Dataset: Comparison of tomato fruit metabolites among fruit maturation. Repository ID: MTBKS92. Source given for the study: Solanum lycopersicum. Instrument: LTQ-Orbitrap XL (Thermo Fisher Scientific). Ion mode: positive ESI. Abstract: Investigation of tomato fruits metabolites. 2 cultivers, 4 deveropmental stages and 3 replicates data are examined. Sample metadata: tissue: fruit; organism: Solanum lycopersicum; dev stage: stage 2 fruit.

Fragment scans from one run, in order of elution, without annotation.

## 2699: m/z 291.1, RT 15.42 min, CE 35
ProductMz, Relative intensity (%)
245.7, 2
247.8, 7
256.8, 3
273.7, 100
274.7, 11

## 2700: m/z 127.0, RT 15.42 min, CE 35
ProductMz, Relative intensity (%)
117.9, 1
126.7, 100

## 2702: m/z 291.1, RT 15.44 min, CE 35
ProductMz, Relative intensity (%)
272.8, 4
290.7, 100

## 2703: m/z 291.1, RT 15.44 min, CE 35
ProductMz, Relative intensity (%)
245.9, 4
247.9, 8
273.7, 100
274.8, 6

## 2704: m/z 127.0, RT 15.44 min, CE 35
ProductMz, Relative intensity (%)
126.6, 100

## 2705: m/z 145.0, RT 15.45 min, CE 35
ProductMz, Relative intensity (%)
88.9, 1
144.7, 100

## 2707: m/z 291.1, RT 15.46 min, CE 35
ProductMz, Relative intensity (%)
272.8, 4
290.8, 100

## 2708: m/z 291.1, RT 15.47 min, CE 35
ProductMz, Relative intensity (%)
245.8, 5
247.9, 4
256.8, 2
273.8, 100
274.8, 7

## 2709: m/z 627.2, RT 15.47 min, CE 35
ProductMz, Relative intensity (%)
302.7, 100
464.7, 24
608.9, 3
627.0, 15

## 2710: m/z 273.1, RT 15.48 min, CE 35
ProductMz, Relative intensity (%)
245.0, 1
272.9, 100

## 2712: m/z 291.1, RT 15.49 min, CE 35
ProductMz, Relative intensity (%)
272.7, 4
290.7, 100

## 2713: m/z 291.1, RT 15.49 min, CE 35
ProductMz, Relative intensity (%)
246.2, 3
247.0, 4
247.9, 6
273.7, 100
274.7, 8

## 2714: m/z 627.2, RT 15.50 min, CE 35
ProductMz, Relative intensity (%)
302.7, 100
464.6, 24
626.9, 12

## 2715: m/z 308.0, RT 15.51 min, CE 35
ProductMz, Relative intensity (%)
290.7, 80
307.6, 100

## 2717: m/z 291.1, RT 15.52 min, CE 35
ProductMz, Relative intensity (%)
272.8, 4
290.7, 100

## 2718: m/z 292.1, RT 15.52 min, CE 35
ProductMz, Relative intensity (%)
273.8, 4
291.7, 100

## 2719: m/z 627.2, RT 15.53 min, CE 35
ProductMz, Relative intensity (%)
302.7, 100
446.6, 3
464.7, 28
608.8, 4
626.9, 17

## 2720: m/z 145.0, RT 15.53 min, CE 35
ProductMz, Relative intensity (%)
144.7, 100

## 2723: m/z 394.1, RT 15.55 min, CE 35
ProductMz, Relative intensity (%)
121.7, 5
272.8, 100

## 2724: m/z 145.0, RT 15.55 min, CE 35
ProductMz, Relative intensity (%)
142.0, 100

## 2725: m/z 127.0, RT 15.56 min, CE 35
ProductMz, Relative intensity (%)
126.6, 100

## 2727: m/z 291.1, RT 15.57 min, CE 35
ProductMz, Relative intensity (%)
272.8, 4
290.7, 100

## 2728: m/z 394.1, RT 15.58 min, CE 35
ProductMz, Relative intensity (%)
121.7, 4
272.8, 100

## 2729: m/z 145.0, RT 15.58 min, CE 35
ProductMz, Relative intensity (%)
98.9, 100

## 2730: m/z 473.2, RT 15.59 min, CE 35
ProductMz, Relative intensity (%)
188.8, 2
206.8, 59
224.6, 5
230.7, 3
248.6, 22
266.3, 3
436.0, 2
436.6, 14
453.5, 13
454.5, 100
472.9, 25

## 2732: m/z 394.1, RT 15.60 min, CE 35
ProductMz, Relative intensity (%)
121.6, 6
272.8, 100

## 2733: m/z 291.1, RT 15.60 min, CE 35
ProductMz, Relative intensity (%)
272.8, 4
290.7, 100

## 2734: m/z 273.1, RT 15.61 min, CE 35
ProductMz, Relative intensity (%)
272.8, 100

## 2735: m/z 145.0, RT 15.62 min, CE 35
ProductMz, Relative intensity (%)
144.6, 100

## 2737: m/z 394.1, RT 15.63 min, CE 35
ProductMz, Relative intensity (%)
121.6, 6
272.8, 100

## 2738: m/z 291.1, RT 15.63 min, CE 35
ProductMz, Relative intensity (%)
272.8, 4
290.7, 100

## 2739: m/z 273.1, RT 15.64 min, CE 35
ProductMz, Relative intensity (%)
272.8, 100

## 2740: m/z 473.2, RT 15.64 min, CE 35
ProductMz, Relative intensity (%)
188.7, 5
206.7, 90
224.8, 7
230.7, 4
248.7, 43
266.1, 3
435.8, 5
436.6, 19
452.6, 5
454.0, 79
454.7, 100
467.1, 2
472.9, 54

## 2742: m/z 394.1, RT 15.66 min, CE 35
ProductMz, Relative intensity (%)
121.6, 6
272.7, 100

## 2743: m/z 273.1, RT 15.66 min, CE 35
ProductMz, Relative intensity (%)
272.7, 100

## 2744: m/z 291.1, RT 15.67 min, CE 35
ProductMz, Relative intensity (%)
272.8, 4
290.7, 100

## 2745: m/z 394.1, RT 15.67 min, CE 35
ProductMz, Relative intensity (%)
121.6, 5
272.8, 27
273.8, 100
394.0, 3

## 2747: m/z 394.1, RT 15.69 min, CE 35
ProductMz, Relative intensity (%)
121.7, 6
272.7, 100

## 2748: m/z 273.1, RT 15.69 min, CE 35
ProductMz, Relative intensity (%)
254.8, 1
272.8, 100

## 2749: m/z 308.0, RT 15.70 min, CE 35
ProductMz, Relative intensity (%)
262.8, 1
265.8, 1
266.7, 1
272.7, 1
289.9, 1
290.8, 5
307.7, 100

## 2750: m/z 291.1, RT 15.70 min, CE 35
ProductMz, Relative intensity (%)
272.7, 4
290.8, 100

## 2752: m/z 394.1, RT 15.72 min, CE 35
ProductMz, Relative intensity (%)
121.6, 6
272.8, 100

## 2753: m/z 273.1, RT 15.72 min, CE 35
ProductMz, Relative intensity (%)
254.7, 1
272.8, 100

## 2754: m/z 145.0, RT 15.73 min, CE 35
ProductMz, Relative intensity (%)
100.9, 100

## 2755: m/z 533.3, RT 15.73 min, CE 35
ProductMz, Relative intensity (%)
208.8, 28
370.6, 100
386.8, 3
514.8, 2

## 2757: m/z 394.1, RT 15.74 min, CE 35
ProductMz, Relative intensity (%)
121.6, 5
272.7, 100

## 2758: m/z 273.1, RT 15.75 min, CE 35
ProductMz, Relative intensity (%)
254.7, 1
272.7, 100

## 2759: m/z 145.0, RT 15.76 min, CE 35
ProductMz, Relative intensity (%)
144.7, 100

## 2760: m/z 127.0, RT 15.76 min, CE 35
ProductMz, Relative intensity (%)
109.0, 100

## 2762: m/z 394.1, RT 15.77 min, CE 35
ProductMz, Relative intensity (%)
121.6, 5
272.8, 100

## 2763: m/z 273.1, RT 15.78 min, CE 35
ProductMz, Relative intensity (%)
254.8, 1
272.7, 100

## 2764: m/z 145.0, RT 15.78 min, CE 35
ProductMz, Relative intensity (%)
96.9, 100

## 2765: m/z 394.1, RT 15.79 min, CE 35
ProductMz, Relative intensity (%)
121.6, 5
272.7, 31
273.8, 100

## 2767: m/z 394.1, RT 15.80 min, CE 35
ProductMz, Relative intensity (%)
121.7, 5
272.8, 100

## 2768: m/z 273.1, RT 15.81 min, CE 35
ProductMz, Relative intensity (%)
272.8, 100

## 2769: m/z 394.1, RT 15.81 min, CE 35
ProductMz, Relative intensity (%)
121.6, 6
272.8, 29
273.8, 100

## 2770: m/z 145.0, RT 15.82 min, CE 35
ProductMz, Relative intensity (%)
134.8, 100

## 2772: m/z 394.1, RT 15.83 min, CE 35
ProductMz, Relative intensity (%)
121.6, 5
272.8, 100

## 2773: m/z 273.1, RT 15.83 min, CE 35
ProductMz, Relative intensity (%)
272.8, 100

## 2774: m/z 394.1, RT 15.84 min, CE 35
ProductMz, Relative intensity (%)
121.6, 6
272.8, 28
273.8, 100
